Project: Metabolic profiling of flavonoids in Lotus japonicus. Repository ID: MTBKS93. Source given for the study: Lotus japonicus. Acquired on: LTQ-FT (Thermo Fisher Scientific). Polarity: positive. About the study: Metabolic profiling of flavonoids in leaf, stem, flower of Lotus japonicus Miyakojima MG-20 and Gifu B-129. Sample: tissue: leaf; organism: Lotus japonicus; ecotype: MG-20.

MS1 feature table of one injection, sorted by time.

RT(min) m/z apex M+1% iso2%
38.77 284.2079 3.6e4 - -
38.77 539.1789 2.1e4 - -
38.77 320.5539 1.5e4 - -
38.78 909.2499 1.9e4 - -
38.80 294.5980 1.6e4 - -
38.81 629.1880 8.6e4 33 6
38.81 261.1320 3.5e4 - -
38.81 271.1864 2.6e4 - -
38.83 589.1815 2.4e4 - -
38.83 816.2974 2.1e4 - -
38.84 821.2534 3.2e4 32 -
38.84 699.1725 2.8e4 52 -
38.86 861.1856 4.1e4 51 37
38.88 501.1992 4.2e4 22 -
38.88 259.6053 3.5e4 23 -
38.88 1037.4156 3.4e4 60 -
38.88 261.1319 3.3e4 - -
38.88 376.0341 3.0e4 21 86
38.88 559.1421 2.8e4 74 -
38.88 853.1908 2.1e4 - -
38.88 1059.3980 1.8e4 60 -
38.88 343.1767 1.6e4 - -
38.88 564.2681 1.5e4 - -
38.89 295.2685 5.7e4 13 -
38.89 267.2371 3.5e4 - -
38.89 259.6059 2.8e4 28 -
38.89 419.1119 2.4e4 32 -
38.91 271.1841 2.0e4 - -
38.91 1054.4427 1.9e4 55 -
38.92 279.0819 2.1e4 - -
38.94 252.2180 7.8e4 14 -
38.94 581.1241 2.9e4 - -
38.94 505.3638 2.5e4 - -
38.94 583.1206 1.6e4 - -
38.95 272.1925 7.3e4 - -
38.95 469.3560 7.1e4 26 -
38.95 1118.7324 1.7e4 58 -
38.98 853.2818 5.6e4 44 10
38.98 540.9498 2.5e4 - -
39.00 291.0988 3.8e4 - -
